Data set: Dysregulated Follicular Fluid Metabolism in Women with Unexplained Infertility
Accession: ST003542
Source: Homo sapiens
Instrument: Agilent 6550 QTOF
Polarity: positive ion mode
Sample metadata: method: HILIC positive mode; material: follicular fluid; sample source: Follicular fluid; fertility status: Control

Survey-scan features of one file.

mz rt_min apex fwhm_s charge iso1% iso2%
317.111 17.43 6.2e3 50 - - -
360.095 17.43 6.2e3 49 - - -
842.703 17.43 6.0e3 18 - - -
376.148 17.43 4.1e3 32 - - -
304.080 17.43 3.6e3 615 - - -
784.658 17.43 3.5e3 15 - - -
303.135 17.43 2.9e3 647 - - -
318.099 17.43 2.5e3 43 - - -
804.699 17.48 7.2e3 17 - - -
495.436 17.48 6.6e3 28 - - -
419.083 17.48 6.2e3 106 - - -
830.712 17.48 3.4e3 21 - - -
243.112 17.48 3.0e3 122 - - -
844.730 17.54 8.9e3 14 - - -
922.772 17.54 6.1e3 14 - - -
535.467 17.54 5.8e3 17 - - -
521.452 17.54 5.8e3 21 - - -
884.751 17.54 5.7e3 17 - - -
599.497 17.54 5.7e3 14 - - -
509.451 17.54 5.5e3 17 - - -
115.051 17.54 3.0e3 688 - - -
537.483 17.60 9.0e3 21 1 38 -
924.785 17.60 8.4e3 17 1 61 -
905.749 17.60 8.1e3 14 1 61 -
853.720 17.60 6.2e3 14 - - -
827.701 17.60 5.8e3 14 - - -
563.497 17.60 5.7e3 18 - - -
801.138 17.60 3.0e3 192 - - -
926.799 17.65 8.0e3 18 1 60 -
579.528 17.65 6.8e3 26 - - -
888.791 17.65 6.4e3 18 1 88 -
855.733 17.65 6.0e3 14 - - -
907.765 17.65 4.9e3 14 - - -
565.514 17.65 4.9e3 18 - - -
928.819 17.65 4.8e3 15 - - -
915.803 17.65 3.9e3 14 - - -
229.096 17.65 2.5e3 121 - - -
313.271 17.72 8.5e3 47 - - -
890.804 17.72 7.2e3 15 - - -
892.817 17.72 5.0e3 20 - - -
381.294 17.72 4.9e3 62 - - -
930.837 17.72 4.3e3 16 - - -
331.281 17.72 3.8e3 36 - - -
532.403 17.78 7.8e3 57 - - -
144.980 17.78 2.5e3 175 - - -
376.338 17.84 5.2e3 80 - - -
200.092 17.84 4.2e3 135 - - -
115.019 17.84 2.5e3 288 - - -
711.063 17.92 1.9e3 106 - - -
802.141 17.92 1.7e3 34 - - -
141.035 17.99 2.1e3 212 - - -
312.359 17.99 2.1e3 222 - - -
485.354 18.06 1.9e3 65 - - -
230.104 18.13 7.8e3 196 - - -
179.056 18.13 2.3e3 80 - - -
139.023 18.13 1.7e3 55 - - -
573.464 18.13 1.6e3 51 - - -
135.089 18.20 2.2e3 152 - - -
749.510 18.27 1.7e3 179 - - -
349.111 18.34 2.4e3 264 - - -
349.211 18.34 1.7e3 174 - - -
703.502 18.34 1.7e3 34 - - -
395.228 18.34 1.4e3 39 - - -
340.390 18.40 1.9e3 201 - - -
133.074 18.40 1.8e3 48 - - -
324.158 18.40 1.7e3 47 - - -
523.467 18.40 1.6e3 73 - - -
607.259 18.40 1.4e3 47 - - -
200.235 18.48 4.1e3 106 - - -
445.284 18.54 1.6e3 72 - - -
521.330 18.54 1.5e3 47 - - -
261.126 18.54 1.4e3 26 - - -
295.164 18.64 2.3e3 52 - - -
713.060 18.64 1.9e3 165 - - -
447.128 18.70 2.6e3 188 - - -
715.057 18.70 1.8e3 102 - - -
380.216 18.70 1.6e3 48 - - -
323.196 18.70 1.6e3 119 - - -
760.573 18.70 1.5e3 94 - - -
161.134 18.70 1.4e3 64 - - -
216.132 18.78 1.8e3 196 - - -
267.129 18.78 1.7e3 63 - - -
266.120 18.84 2.2e3 123 - - -
129.036 18.84 1.4e3 25 - - -
280.184 18.92 1.6e3 90 - - -
450.235 18.92 1.5e3 63 - - -
423.270 18.92 1.3e3 34 - - -
482.259 18.98 1.7e3 102 - - -
316.281 18.98 1.4e3 25 - - -
703.506 19.06 1.8e3 137 - - -
207.122 19.06 1.8e3 196 - - -
155.098 19.06 1.6e3 94 - - -
202.116 19.12 1.5e3 34 - - -
336.321 19.20 1.5e3 86 - - -
180.079 19.20 1.5e3 51 - - -
251.115 19.26 3.1e3 197 - - -
366.200 19.26 2.2e3 106 - - -
736.535 19.26 2.0e3 256 - - -
113.106 19.26 1.7e3 68 - - -
792.694 19.26 1.6e3 34 - - -
319.131 19.26 1.5e3 76 - - -
728.589 19.26 1.5e3 76 - - -
202.109 19.34 1.8e3 131 - - -
271.100 19.34 1.4e3 30 - - -
593.939 19.34 1.3e3 59 - - -
601.515 19.34 1.3e3 25 - - -
788.661 19.40 1.7e3 133 - - -
119.059 19.48 2.2e3 285 - - -
616.460 19.48 1.7e3 102 - - -
659.505 19.48 1.5e3 37 - - -
303.134 19.54 1.7e3 107 - - -
801.676 19.54 1.7e3 46 - - -
268.261 19.54 1.4e3 73 - - -
236.092 19.54 1.4e3 25 - - -
445.284 19.62 1.6e3 56 - - -
621.388 19.62 1.6e3 136 - - -
226.214 19.62 1.6e3 67 - - -
139.023 19.62 1.6e3 30 - - -
254.139 19.62 1.4e3 34 - - -
261.127 19.68 1.5e3 56 - - -
136.110 19.76 2.7e3 290 - - -
110.059 19.76 2.1e3 208 - - -
703.566 19.76 1.7e3 107 - - -
483.369 19.76 1.5e3 34 - - -
814.678 19.76 1.5e3 71 - - -
133.076 19.82 2.3e3 80 - - -
200.072 19.90 2.1e3 186 - - -
123.090 19.90 2.0e3 248 - - -
764.565 19.90 1.4e3 30 - - -
295.247 19.97 1.9e3 260 - - -
112.049 19.97 1.7e3 114 - - -
483.402 19.97 1.5e3 80 - - -
290.120 20.04 1.5e3 42 - - -
400.302 20.04 1.4e3 69 - - -
776.565 20.11 2.2e3 298 - - -
489.356 20.11 1.7e3 174 - - -
509.498 20.11 1.5e3 38 - - -
336.321 20.19 1.8e3 40 - - -
339.158 20.19 1.4e3 52 - - -
625.620 20.33 1.7e3 119 - - -
659.504 20.33 1.7e3 53 - - -
408.364 20.33 1.5e3 51 - - -
532.381 20.39 6.6e3 180 - - -
327.199 20.39 1.8e3 253 - - -
316.281 20.39 1.6e3 86 - - -
434.777 20.47 1.5e3 39 - - -
725.513 20.53 1.7e3 184 - - -
115.086 20.53 1.5e3 43 - - -
305.300 20.62 2.0e3 251 - - -
597.591 20.62 2.0e3 248 - - -
565.295 20.62 1.6e3 112 - - -
495.262 20.68 2.0e3 150 - - -
782.713 20.68 1.6e3 48 - - -
423.270 20.68 1.6e3 40 - - -
280.180 20.76 1.8e3 35 - - -
104.999 20.76 1.7e3 52 - - -
615.951 20.76 1.7e3 29 - - -
483.368 20.76 1.6e3 21 - - -
303.304 20.76 1.5e3 35 - - -
151.095 20.76 1.5e3 56 - - -
541.533 20.76 1.4e3 69 - - -
703.510 20.82 2.0e3 90 - - -
573.462 20.82 1.9e3 163 - - -
795.718 20.92 2.0e3 69 - - -
103.020 20.92 1.8e3 140 - - -
728.589 20.92 1.6e3 42 - - -
319.131 20.92 1.6e3 31 - - -
114.090 20.98 4.7e3 320 - - -
637.463 20.98 2.1e3 287 - - -
483.403 20.98 1.3e3 35 - - -
279.016 21.05 9.2e3 20 - - -
310.923 21.05 8.1e3 20 - - -
261.059 21.05 3.2e3 264 - - -
360.316 21.05 2.6e3 81 - - -
272.182 21.05 2.0e3 213 - - -
180.079 21.05 1.5e3 91 - - -
532.395 21.11 6.6e3 51 - - -
732.540 21.11 1.8e3 196 - - -
859.253 21.19 3.4e3 42 - - -
688.513 21.19 2.4e3 294 - - -
747.526 21.19 2.0e3 208 - - -
872.760 21.19 1.8e3 43 - - -
455.115 21.25 2.8e3 69 - - -
571.453 21.25 2.2e3 282 - - -
557.438 21.25 2.0e3 24 - - -
527.428 21.25 1.8e3 273 - - -
115.122 21.25 1.8e3 239 - - -
682.591 21.25 1.8e3 103 - - -
408.364 21.25 1.8e3 43 - - -
413.321 21.25 1.8e3 28 - - -
340.348 21.25 1.5e3 167 - - -
836.760 21.33 1.9e3 69 - - -
415.337 21.33 1.9e3 247 - - -
226.177 21.33 1.8e3 24 - - -
311.124 21.38 5.9e3 26 - - -
407.227 21.38 2.3e3 60 - - -
537.303 21.38 2.1e3 60 - - -
475.267 21.38 1.9e3 214 - - -
685.608 21.38 1.8e3 112 - - -
849.764 21.38 1.7e3 98 - - -
901.795 21.38 1.6e3 86 - - -
464.249 21.38 1.6e3 52 - - -
202.225 21.49 7.3e3 38 - - -
401.148 21.49 2.0e3 40 - - -
169.096 21.49 1.7e3 43 - - -
426.206 21.49 1.7e3 29 - - -
459.245 21.49 1.6e3 18 - - -
371.160 21.54 5.1e3 52 - - -
387.133 21.54 2.9e3 49 - - -
112.048 21.54 1.7e3 34 - - -
357.145 21.62 5.5e3 47 - - -
373.119 21.62 2.9e3 41 - - -
202.112 21.62 1.9e3 114 - - -
406.216 21.62 1.6e3 77 - - -
343.129 21.77 2.2e3 17 - - -
753.512 21.77 1.8e3 269 - - -
606.470 21.83 4.4e3 26 - - -
385.177 21.83 3.5e3 63 - - -
169.143 21.91 2.1e3 61 - - -
321.312 21.91 1.6e3 141 - - -
227.172 21.97 2.5e3 264 - - -
448.254 22.06 2.2e3 97 - - -
254.195 22.06 1.7e3 69 - - -
228.149 22.06 1.5e3 17 - - -
527.398 22.19 1.9e3 281 - - -
294.190 22.25 1.8e3 77 - - -
280.175 22.34 2.3e3 30 - - -
454.265 22.40 1.8e3 42 - - -
572.483 22.62 1.7e3 29 - - -
